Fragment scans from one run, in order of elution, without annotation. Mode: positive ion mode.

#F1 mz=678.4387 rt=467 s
strong (>30%): 678.4365
medium (5-30%): 175.1376
weak (<5%): 117.0967 233.1776 103.0449 649.9378 389.2540 463.2531 371.2495 675.4189 347.1676 637.3839 108.0924 99.0850 186.1255 331.2134 255.1637 603.4153 649.4406 579.3269 191.0982 313.2001 429.2803 137.1137 87.0493 521.2941 249.1411 675.4657

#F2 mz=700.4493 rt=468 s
strong (>30%): 700.4504
medium (5-30%): 117.0970
weak (<5%): 681.4026 233.1813 565.3283 671.4470 99.0865 313.2081 157.1277 157.1091 175.1360 103.0456 671.9590 133.0930 391.1957 507.2732 447.2946 333.1538 389.2464 186.1270 59.0586 89.0652 623.3650 371.2407 81.0365 115.0826 449.2437 450.2427

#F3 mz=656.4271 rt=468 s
strong (>30%): 656.4243
weak (<5%): 117.0969 175.1379 627.4280 389.2565 233.1780 653.4135 313.1986 651.3888 535.2961 186.1287 419.2335 477.2653 361.1923 131.0712 157.1253 596.0710 103.0425 87.0510 536.3216 108.0895

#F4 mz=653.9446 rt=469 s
strong (>30%): 117.0960 175.1387 87.0502
medium (5-30%): 103.0452 651.3934 593.3574 361.1875 157.1260 535.3078 99.0890 233.1794 389.2570 627.9286 108.0943 627.4210 651.0739 115.0804 419.2315 477.2696 650.4286 371.2423 447.3069 147.0717 313.1967 505.3357

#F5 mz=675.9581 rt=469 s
strong (>30%): 117.0985 175.1374 233.1797 672.4464 463.2499 637.3676 115.0820 405.2106
medium (5-30%): 521.2869 291.2201 157.1073 347.1781 672.9487 673.4686 447.2858 674.3988 87.0500 313.1986 133.0905 186.1278 314.2073 579.3327 522.2865 131.0741

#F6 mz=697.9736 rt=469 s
strong (>30%): 694.4633 117.0980 694.9651
medium (5-30%): 681.4059 175.1378 695.4667 233.1814 99.0888 671.4524 391.1964 693.9584 157.1256 671.9432 565.3309 235.1230 103.0477 158.0803 115.0817 505.3376 694.9091 447.2924 315.1556 108.0906

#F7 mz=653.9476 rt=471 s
strong (>30%): 117.0957 175.1384 419.2294 651.3996 447.2948
medium (5-30%): 103.0453 361.1848 233.1782 477.2715 650.4200 108.0922 371.2422 87.0514 157.1282 205.1125 303.1501 627.4137 627.9340 172.0945 313.1980 115.0805 83.0935 367.2050 157.1031 331.1987 535.3140 99.0883 147.0690

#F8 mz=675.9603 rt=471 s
strong (>30%): 672.4543 117.0966 175.1379 233.1795 637.3840 389.2540 87.0501 103.0439 463.2469 521.2999 405.2091
medium (5-30%): 579.3378 157.1304 642.4247 115.0792 347.1823 447.2905 638.3755 672.9351 390.2532 649.4272

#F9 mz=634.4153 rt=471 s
strong (>30%): 634.4103
medium (5-30%): 117.0978 175.1386
weak (<5%): 87.0501 108.0911 255.1646 375.2013 157.1285 313.2058 607.3715 598.3942 605.9095 549.3238 99.0861 605.4119 273.1710 631.4485 59.0562 598.9279

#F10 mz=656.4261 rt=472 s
strong (>30%): 656.4237
weak (<5%): 117.0961 651.3939 175.1390 627.4313 361.1902 627.9223 157.1127 157.1259 233.1761 593.3484 419.2302 477.2697 99.0853 103.0475 389.2565 331.2135 186.1284 147.0706 535.3180 87.0491 131.0779 291.2123 108.0930 420.2338 628.4155 536.3245 563.3782

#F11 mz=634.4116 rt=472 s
strong (>30%): 634.4114
weak (<5%): 175.1386 117.0971 433.2433 108.0926 313.2033 605.4097 605.9029 103.0460 233.1807 87.0499 375.2025 607.3618 157.1271 577.0503 331.2162 389.2578 549.3383 59.0582

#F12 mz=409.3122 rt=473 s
strong (>30%): 151.0810
medium (5-30%): 191.1111 113.0061 109.1064 152.0842 147.1225 161.1376 145.1044 205.1312 121.1067 189.1720 149.1379 169.0354 119.0931

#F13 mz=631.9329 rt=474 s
strong (>30%): 175.1363 117.0985 605.4100 233.1797 108.0918 87.0530 389.2505 103.0449 605.9158 549.3170 607.3662 157.1250 375.2033 99.0873 115.0822 628.3965
medium (5-30%): 433.2411 550.3350 603.4058 157.1073 186.1292 447.2975

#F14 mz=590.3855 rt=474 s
strong (>30%): 590.3845
medium (5-30%): 554.3729 554.8746 555.3790 117.0984 587.4011
weak (<5%): 131.0753 533.0171 466.2279 233.1854

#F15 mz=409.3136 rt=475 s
strong (>30%): 151.0807
medium (5-30%): 191.1103 203.1824 152.0834 147.1218 317.2040 95.0912 299.1909 135.1209 161.1384 107.0942 133.1086 113.0072 189.0977 192.1152 109.1073 165.0963 268.1928 105.0774
weak (<5%): 81.0753 93.0785 121.1070 123.0877

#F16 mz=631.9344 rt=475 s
strong (>30%): 117.0950 175.1408 433.2480 605.9075 605.4096 103.0443 491.2846 157.1070 375.1934 313.2059 549.3205 157.1288 628.9246 628.4398 186.1297 115.0806 87.0501 389.2574 608.3732 233.1721
medium (5-30%): 434.2382 607.3699

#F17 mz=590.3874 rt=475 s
strong (>30%): 590.3861 554.3755
medium (5-30%): 554.8779 555.3757 131.0752
weak (<5%): 117.0983 555.8812 532.6862 345.2008 313.2055 447.2890 291.2257 327.1819 449.2987 175.1411 554.3193

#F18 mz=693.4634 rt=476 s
strong (>30%): 693.4606
medium (5-30%): 691.4618 131.0759 656.4243 117.0982 690.4397
weak (<5%): 656.9264 175.1376 115.0816 133.0928 610.3817

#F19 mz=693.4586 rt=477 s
strong (>30%): 693.4630
medium (5-30%): 691.4599 131.0756 656.4257 690.4411 656.9342 175.1366
weak (<5%): 117.0949 493.3024 667.4220 186.1294 157.1114 331.2112

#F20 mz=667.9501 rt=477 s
strong (>30%): 175.1391 634.4114 117.0972 665.5013 664.9099 131.0753 634.9131 665.4118 664.4091 165.0921 565.3680 157.1307
medium (5-30%): 121.1059 103.0447 666.4114 607.4009

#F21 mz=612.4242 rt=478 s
strong (>30%): 583.4032 117.0975 157.1219 552.3610 99.0868 87.0518 367.1912

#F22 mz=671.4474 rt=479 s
strong (>30%): 671.4438
medium (5-30%): 634.4218 634.9161 131.0754 117.0956 175.1371 133.0887 623.4012
weak (<5%): 103.0435 115.0804 668.4200 565.3556 635.4202

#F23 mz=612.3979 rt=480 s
strong (>30%): 612.3986
weak (<5%): 583.3920 117.0958 333.2434 175.1390 583.8960 117.0608 87.0528 447.2557 584.3871 331.2146 563.3492 108.0938 313.1962 583.3522 176.1419 389.2158

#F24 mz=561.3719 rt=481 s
strong (>30%): 561.3649 559.3829 525.3556
medium (5-30%): 525.8664 117.0956 526.3574 447.3017 313.1978 389.2463 539.3058 157.1230 481.2688 310.1919

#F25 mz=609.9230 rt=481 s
strong (>30%): 583.3943 175.1380 583.9012 117.0950 333.2427 606.7250 606.4020 131.0783 505.3001 607.0540 313.1972 389.2178 447.2931 607.3926
medium (5-30%): 505.3411 108.0935

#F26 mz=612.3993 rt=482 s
strong (>30%): 612.3973
weak (<5%): 583.8942 583.4040 117.0966 175.1372 117.0593 447.2601 505.3004 331.1748 333.2423 389.2136 313.2016 99.0870 157.1096 584.3947 389.2631 563.3512 184.0799 593.3788 176.1435

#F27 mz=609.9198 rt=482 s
strong (>30%): 117.0962 583.8950 583.3899 389.2257 117.0588 175.1382 505.3084 157.1262 331.1809 87.0502 447.2530 99.0879 186.1268 564.3436 563.3412 606.4158 115.0809 97.0699
medium (5-30%): 131.0824

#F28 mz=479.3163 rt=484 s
strong (>30%): 479.3171 165.0964
medium (5-30%): 477.3044 149.1359 205.1259 187.0812 135.1211 166.1004 191.1133 147.1214 149.1030 153.1329 109.1068 107.0926 133.1102 203.1098

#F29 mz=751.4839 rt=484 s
strong (>30%): 751.4848
medium (5-30%): 117.0978 175.1389
weak (<5%): 233.1764 667.3940 157.1281 389.2503 186.1283 722.4780 748.4833 749.5056 313.2004 255.1623 551.3065 133.0930 215.1456 435.2246 668.3953 103.0452 115.0821 291.2241 81.0399 726.4420 429.2878 151.0752 319.1393 505.3372 157.1076

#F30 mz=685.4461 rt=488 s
strong (>30%): 685.4447
weak (<5%): 117.0970 175.1381 535.3089 651.3925 233.1785 389.2499 419.2318 115.0819 186.1310 99.0859 313.2043 157.1098 361.1845 103.0449 593.3468 147.0688 447.2973 205.1111 656.9520 119.0748 255.1614 429.2888 331.2137 477.2671 505.3295 656.4429 594.3539

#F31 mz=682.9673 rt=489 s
strong (>30%): 117.0969 175.1382 233.1787 679.4632 593.3500 419.2260 651.3942 535.3105 157.1305
medium (5-30%): 477.2749 656.4386 186.1261 205.1111 652.3948 389.2512 108.0913 679.9585 115.0783 87.0504 447.2938 313.2066 255.1602 103.0459 99.0870 680.5060 314.2086 505.3390 371.2481

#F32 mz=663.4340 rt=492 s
strong (>30%): 663.4312
weak (<5%): 117.0965 433.2451 375.1999 389.2528 661.4664 175.1392 103.0434 607.3645 634.9260 491.2881 447.2955 186.1309 233.1759 313.2009 549.3229 634.4302 291.2185 99.0859 157.1246 550.3261 115.0826 87.0497 331.2105 157.1089 59.0583 376.2136 434.2461

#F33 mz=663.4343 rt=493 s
strong (>30%): 663.4333
medium (5-30%): 117.0970
weak (<5%): 175.1373 661.4663 389.2534 491.2886 103.0447 607.3600 433.2423 549.3243 233.1766 660.4372 634.4332 157.1088 255.1659 99.0883 331.2154 157.1281 313.1997 186.1291 375.2028 634.9257 447.2922 161.0865 179.1041 563.3835

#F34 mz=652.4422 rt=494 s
strong (>30%): 337.2747
medium (5-30%): 338.2750 117.0960 175.1396 433.2470 103.0432 596.0588 648.9151 649.4001 650.4225 491.2824 375.2057 161.0854
weak (<5%): 596.3983 650.0821 233.1755 157.1123 549.3135 99.0855 650.4662 115.0796 317.1603 607.3666

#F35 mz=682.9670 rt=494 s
strong (>30%): 679.4618 679.9580
medium (5-30%): 678.9683 175.1399 117.0963 680.4664 131.0769 157.1271 419.2237 681.4411 651.3912 389.2583 361.1770 59.0605 313.2048 652.4060

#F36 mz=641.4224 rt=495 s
strong (>30%): 641.4193
weak (<5%): 117.0976 612.4169 581.3862 389.2116 612.9189 505.2968 613.4233 175.1375 621.3777 389.2594 115.0815 233.1784 313.2041 447.2652 581.7205 175.0987 331.2223 331.1767 638.3873 371.2501 505.3432 545.3661

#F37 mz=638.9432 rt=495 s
strong (>30%): 117.0960 612.4136 233.1812 389.2503 175.1376 635.7354 331.2095 389.2184
medium (5-30%): 612.9259 621.3792 255.1611 115.0826 371.2521 186.1333 563.3464 635.4305 447.2573 175.1044 291.2189 157.1261 353.2302 331.1714

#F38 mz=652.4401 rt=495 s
strong (>30%): 337.2761
medium (5-30%): 117.0965 649.4135 338.2787 650.4166 175.1400 115.0819 103.0456 593.3848 157.1281 233.1791 313.2047 447.2872
weak (<5%): 648.9073 549.3270 650.0762

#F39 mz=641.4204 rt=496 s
strong (>30%): 641.4191
weak (<5%): 612.4180 117.0969 175.1376 447.2560 612.9200 117.0610 563.3441 389.2586 505.3002 389.2175 621.3845 313.2032 115.0806 331.2122 613.4250 390.2306 186.1293 233.1803 639.4025 371.2460 581.7044 391.2273 89.0671 87.0513 279.2357 371.2013 419.2615

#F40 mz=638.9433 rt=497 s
strong (>30%): 117.0973 175.1369 612.4127 117.0610 612.9140 233.1788 635.4145 621.3895 447.2922 505.3085 389.2177 389.2549 635.9348 563.3397
medium (5-30%): 448.2594 313.2025 157.1282 175.1024 447.2568 445.2765 613.4193 87.0505 233.1447 115.0805 157.1064 331.2126 331.1771 637.3852

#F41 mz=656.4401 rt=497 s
strong (>30%): 656.4438
medium (5-30%): 117.0964 535.3459 652.9006 175.1365
weak (<5%): 653.4003 361.2267 447.2922 115.0818 600.9963

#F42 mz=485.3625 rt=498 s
strong (>30%): 485.3626
medium (5-30%): 483.3813

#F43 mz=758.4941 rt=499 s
strong (>30%): 758.4930
medium (5-30%): 117.0962
weak (<5%): 175.1371 507.2809 623.3625 186.1302 233.1796 739.4395 333.1579 157.1275 115.0815 103.0459 565.3182 681.4023 157.1119 99.0843 447.2925 391.1989 87.0490 389.2504 563.3760 313.2032 215.1481 371.2454 133.0924 449.2405 147.0703 729.4885

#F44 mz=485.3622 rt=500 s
strong (>30%): 485.3625
medium (5-30%): 483.3825

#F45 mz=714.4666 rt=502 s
strong (>30%): 714.4667
medium (5-30%): 117.0970
weak (<5%): 175.1377 389.2550 447.2942 157.1091 103.0449 535.3144 709.4391 99.0868 233.1796 651.3958 87.0511 505.3322 157.1265 361.1886 593.3467 419.2264 186.1280 477.2764 177.1205 313.2001 331.2124 652.3972 115.0805 371.2442 147.0704 172.0958

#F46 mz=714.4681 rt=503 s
strong (>30%): 714.4668
medium (5-30%): 117.0971
weak (<5%): 175.1370 157.1091 233.1784 709.4393 361.1884 389.2545 419.2300 535.3079 477.2688 593.3521 186.1285 103.0436 505.3339 651.3892 115.0800 447.2946 371.2393 157.1292 331.2135 685.4612 652.3957 710.4410 255.1619 594.3679 147.0687 215.1496

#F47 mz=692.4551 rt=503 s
strong (>30%): 692.4538
medium (5-30%): 175.1385 117.0963
weak (<5%): 491.2841 233.1797 433.2439 186.1283 447.2917 549.3238 665.4163 375.2044 607.3627 87.0502 505.3362 313.2036 99.0861 157.1293 492.2811 389.2514 103.0441 157.1063 331.2110 621.4279 608.3744 115.0804 663.9482 666.4065 108.0912

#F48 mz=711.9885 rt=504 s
strong (>30%): 175.1386 708.4824 117.0954 709.4527 708.7911 389.2554 709.1322 233.1786 535.3107 477.2710 419.2299
medium (5-30%): 708.9918 157.1076 710.4362 103.0441 87.0509 157.1261 651.3926 685.4663 593.3499 313.2061 255.1621 108.0943 447.2934 99.0876 505.3366 186.1315 361.1818

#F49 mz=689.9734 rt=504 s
strong (>30%): 117.0970 175.1381 233.1799
medium (5-30%): 433.2428 115.0828 389.2534 607.3663 99.0853 103.0426 447.2940 491.2901 665.4171 549.3264 375.2054 630.4237 291.2177 157.1080 331.2082 313.2003 186.1311 157.1282 505.3360 161.0865 176.1399 215.1487 434.2439 686.4586 429.2903

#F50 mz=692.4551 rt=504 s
strong (>30%): 692.4539
medium (5-30%): 117.0966
weak (<5%): 175.1374 491.2862 607.3714 549.3251 447.2975 665.4050 433.2437 389.2562 157.1273 99.0869 313.2026 103.0452 87.0515 115.0822 505.3351 663.4484 233.1784 157.1102 375.2010 663.9542 563.3752 186.1308 331.2123 371.2392 689.4353 291.2256

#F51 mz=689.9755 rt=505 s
strong (>30%): 117.0967 175.1387 433.2437 233.1785 115.0812 389.2506 491.2824 549.3281 447.2958 686.4678 375.2013 665.4008 103.0460 686.9667 161.0872 157.1131 313.2021 331.2185 607.3679
medium (5-30%): 99.0866 87.0509 108.0915 663.4524 505.3322 687.4537 186.1282 663.9541 608.3690

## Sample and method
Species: Mus musculus
Acquired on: impact
Study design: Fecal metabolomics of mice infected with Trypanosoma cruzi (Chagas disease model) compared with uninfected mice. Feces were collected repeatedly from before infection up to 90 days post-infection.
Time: day 49 post-infection
Treatment: Trypanosoma cruzi infection (CL+Luc)
Health: Chagas disease (infected)
Material: feces
Extract: 50% methanol
Latitude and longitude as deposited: 32.84 N, 117.26 W
Infection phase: post
Method: LC-MS C18 positive ESI, maXis Impact
Keywords: Chagas, fecal, Trypanosoma cruzi
MassIVE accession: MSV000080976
